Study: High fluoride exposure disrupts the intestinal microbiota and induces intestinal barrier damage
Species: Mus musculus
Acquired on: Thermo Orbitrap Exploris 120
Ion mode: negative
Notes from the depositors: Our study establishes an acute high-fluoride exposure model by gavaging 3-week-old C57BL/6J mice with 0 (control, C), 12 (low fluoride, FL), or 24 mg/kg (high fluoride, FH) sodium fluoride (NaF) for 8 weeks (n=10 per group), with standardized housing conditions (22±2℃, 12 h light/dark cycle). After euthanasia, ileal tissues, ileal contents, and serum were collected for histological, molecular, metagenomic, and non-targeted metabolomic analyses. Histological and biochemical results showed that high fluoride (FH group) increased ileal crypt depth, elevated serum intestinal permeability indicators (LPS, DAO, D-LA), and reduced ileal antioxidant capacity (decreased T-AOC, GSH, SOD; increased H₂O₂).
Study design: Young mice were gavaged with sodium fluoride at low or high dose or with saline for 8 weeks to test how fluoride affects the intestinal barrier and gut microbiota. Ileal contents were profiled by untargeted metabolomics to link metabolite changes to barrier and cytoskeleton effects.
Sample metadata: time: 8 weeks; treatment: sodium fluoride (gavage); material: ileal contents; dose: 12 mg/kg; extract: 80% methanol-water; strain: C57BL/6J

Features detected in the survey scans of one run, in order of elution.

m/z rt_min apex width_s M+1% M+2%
533.1289 3.56 7.9e5 3 30 -
687.2960 3.56 3.4e5 2 76 -
157.0503 3.57 6.2e5 3 - -
679.2989 3.57 4.5e5 2 77 -
363.1076 3.58 7.1e5 3 20 -
256.0312 3.58 6.4e5 3 23 -
230.1393 3.58 4.5e5 2 - -
656.2962 3.58 3.7e5 2 81 -
472.2002 3.58 2.1e6 2 33 33
435.1402 3.58 1.8e6 2 25 5
248.0338 3.58 9.2e5 4 24 -
499.2190 3.58 8.5e5 2 23 -
439.2185 3.58 4.2e5 3 30 15
497.0752 3.58 2.4e6 4 24 5
129.0554 3.58 1.9e6 6 8 -
305.1058 3.59 7.6e5 3 15 -
486.2558 3.59 6.4e5 2 31 -
356.1817 3.59 5.0e5 3 - -
307.1392 3.59 2.5e6 3 15 3
525.0337 3.59 6.9e5 5 28 -
603.2282 3.59 6.9e5 2 39 -
471.1861 3.59 5.1e5 3 - -
263.0391 3.59 4.1e5 4 34 -
495.1037 3.60 7.0e5 2 - -
390.1336 3.60 4.0e5 2 - -
365.1958 3.60 3.8e5 2 - -
459.1287 3.60 1.7e6 2 27 -
421.1832 3.60 8.3e5 2 24 -
206.0818 3.60 4.5e5 2 - -
583.2674 3.61 7.2e5 2 67 -
186.1132 3.61 3.5e5 2 - -
466.2339 3.61 1.4e6 2 31 6
247.1182 3.61 8.8e5 2 11 -
277.1552 3.61 8.8e5 2 19 -
213.9634 3.61 8.3e5 8 - -
376.1789 3.61 4.5e5 3 21 -
182.0931 3.61 3.6e5 2 - -
565.1192 3.62 8.9e5 3 29 -
387.1287 3.62 3.8e5 2 - -
158.0819 3.62 3.8e5 3 - -
431.0976 3.62 1.1e6 2 20 -
197.8075 3.62 7.8e5 3 - -
449.2019 3.62 6.9e5 2 20 -
408.1511 3.62 5.4e5 4 - -
258.0990 3.62 4.9e5 2 - -
535.1811 3.63 6.5e5 2 35 -
195.8105 3.63 5.6e5 3 - -
294.0976 3.63 5.1e5 3 - -
420.1687 3.63 4.3e5 3 - -
473.1083 3.63 1.7e6 2 24 -
187.8606 3.63 5.4e5 6 - -
415.1024 3.64 2.1e6 2 23 6
541.2646 3.64 4.8e5 3 26 -
513.0698 3.64 1.4e6 7 27 -
655.2881 3.64 9.2e5 2 68 -
335.1250 3.64 6.0e5 2 - -
73.0336 3.64 4.8e5 1 - -
549.2539 3.64 4.7e5 2 35 -
263.1130 3.64 4.1e5 2 - -
651.2814 3.65 1.9e6 2 63 -
239.0919 3.65 1.4e6 2 13 -
241.1076 3.65 1.3e6 2 18 -
649.2878 3.65 6.2e5 1 60 -
690.2891 3.65 5.7e5 2 91 -
230.1029 3.65 5.1e5 2 - -
243.0615 3.65 4.6e5 16 21 -
706.2582 3.65 3.7e5 2 53 -
75.4782 3.65 3.6e5 1 - -
633.2920 3.65 2.5e6 2 70 -
72.9224 3.65 2.2e6 2 - -
674.2844 3.65 1.9e6 2 72 -
72.9781 3.65 1.7e6 2 - -
275.1030 3.65 8.5e5 2 - -
535.1082 3.65 8.4e5 2 27 -
73.0339 3.65 6.5e5 1 - -
565.1913 3.65 6.4e5 2 34 -
728.8216 3.65 4.0e5 2 44 -
320.1166 3.65 3.8e5 6 - -
192.0662 3.65 3.5e5 2 - -
433.1130 3.65 3.4e5 2 - -
467.1661 3.65 1.2e6 2 24 -
225.1128 3.65 8.3e5 2 16 -
609.1451 3.65 6.9e5 2 42 -
292.1217 3.65 4.0e5 3 - -
338.1714 3.66 1.9e6 3 17 -
387.0921 3.66 1.2e6 2 17 -
516.2623 3.66 1.1e6 4 33 -
429.0818 3.66 8.7e5 3 27 -
371.1336 3.66 6.7e5 3 20 -
427.1962 3.66 3.5e5 4 - -
367.0483 3.66 3.4e5 5 - -
217.1076 3.66 5.2e5 2 - -
403.1970 3.66 5.0e5 4 23 -
497.2150 3.66 4.1e5 9 - -
420.0748 3.66 3.6e5 2 - -
380.1738 3.67 1.9e6 3 18 -
237.0798 3.67 1.4e6 7 - -
131.0710 3.67 9.3e5 4 - -
798.3396 3.67 4.8e5 1 68 -
685.2997 3.67 4.8e5 3 78 -
319.0582 3.67 4.6e5 2 - -
666.2866 3.67 4.0e5 2 60 -
553.3222 3.67 3.6e5 5 - -
448.2002 3.67 3.4e5 3 - -
461.1080 3.67 8.4e5 6 23 -
346.0769 3.67 7.6e5 2 19 18
364.1785 3.67 5.4e5 3 - -
567.1708 3.67 3.9e5 2 - -
585.3239 3.67 3.4e5 2 - -
379.2114 3.68 4.5e5 3 - -
321.1008 3.68 3.9e5 4 - -
638.1978 3.68 3.7e5 3 34 -
511.2838 3.68 3.4e5 4 - -
261.1337 3.68 8.4e5 3 - -
495.1180 3.68 7.7e5 6 24 -
392.1373 3.69 1.9e6 3 18 -
121.0292 3.69 7.5e5 2 - -
417.1181 3.69 4.1e5 2 - -
259.1545 3.69 3.6e5 3 - -
172.0975 3.69 6.1e5 2 - -
348.1475 3.69 3.6e5 2 - -
307.0849 3.70 5.9e5 3 - -
785.1920 3.70 3.5e5 2 - -
405.1717 3.70 4.7e5 3 - -
755.2179 3.70 4.0e5 2 44 -
501.1028 3.71 2.9e6 2 30 -
487.1236 3.71 2.2e6 2 26 6
294.6006 3.71 1.1e6 9 - -
569.0906 3.71 8.4e5 2 32 -
533.1292 3.71 8.3e5 3 36 -
295.0604 3.71 6.9e5 2 - -
531.1136 3.71 5.9e5 2 29 -
567.0896 3.71 5.5e5 2 37 -
249.0611 3.71 4.2e5 2 - -
564.0985 3.71 2.0e6 2 25 -
633.2931 3.71 1.2e6 3 67 -
851.2600 3.71 3.9e5 2 35 -
525.2696 3.72 1.9e6 3 32 10
206.0818 3.72 1.3e6 2 11 -
298.0417 3.72 3.5e5 4 - -
207.0692 3.72 8.7e5 4 11 -
493.0979 3.72 4.3e5 3 - -
803.3215 3.72 8.9e5 1 90 -
933.2072 3.73 1.5e6 1 47 14
399.1651 3.73 1.4e6 4 24 -
685.2990 3.73 1.0e6 2 80 -
369.1116 3.73 7.9e5 4 19 -
664.2930 3.73 6.8e5 3 78 -
324.0539 3.73 6.5e5 2 - -
637.1758 3.73 4.6e5 2 30 -
431.0973 3.73 2.8e6 3 23 -
173.0815 3.73 1.5e6 2 - -
293.1057 3.73 1.3e6 3 17 30
552.2660 3.73 1.1e6 2 59 -
909.2077 3.73 8.6e5 2 48 -
681.3194 3.73 3.9e5 2 - -
202.1080 3.74 2.8e6 2 10 -
187.0066 3.74 2.5e6 4 10 -
494.0928 3.74 2.2e6 2 21 -
768.3188 3.74 1.3e6 1 94 -
269.0448 3.74 1.2e6 3 20 -
570.2553 3.74 7.6e5 2 62 -
435.2229 3.74 3.9e5 5 - -
405.2113 3.74 3.8e5 2 - -
791.3212 3.74 3.5e5 1 68 -
899.1778 3.74 3.5e5 2 - -
877.1813 3.74 1.1e6 1 48 27
547.2380 3.74 1.0e6 2 30 -
775.3092 3.74 5.7e5 1 77 -
273.1337 3.74 4.1e5 3 - -
553.1009 3.75 2.1e6 3 27 8
379.2114 3.75 1.3e6 2 23 -
294.0434 3.75 9.9e5 3 21 -
423.1679 3.75 7.9e5 5 26 -
413.1234 3.75 6.8e5 3 - -
669.2734 3.75 5.0e5 2 43 -
893.3517 3.75 3.3e5 2 75 -
163.0396 3.75 1.8e6 2 11 -
481.0533 3.75 8.3e5 3 24 22
962.3834 3.75 6.2e5 2 55 -
361.1496 3.75 6.2e5 3 - -
508.0724 3.75 6.0e5 2 - -
192.0662 3.75 4.9e5 2 - -
231.0769 3.75 4.7e5 2 - -
534.2799 3.75 4.0e5 3 - -
546.2730 3.76 1.6e6 14 37 -
530.2247 3.76 1.1e6 3 - -
530.3199 3.76 9.1e5 3 - -
242.1393 3.76 8.2e5 2 - -
877.3398 3.76 6.6e5 2 101 -
976.3619 3.76 6.2e5 2 55 -
303.0900 3.76 4.2e5 4 - -
332.6315 3.76 3.7e5 5 - -
524.2315 3.76 3.5e5 2 - -
530.2100 3.76 4.9e5 3 - -
978.3751 3.76 4.6e5 2 42 -
870.3509 3.76 4.3e5 2 99 -
393.1184 3.76 3.8e5 2 - -
472.2541 3.77 7.4e5 3 31 -
498.2526 3.77 7.3e5 5 42 -
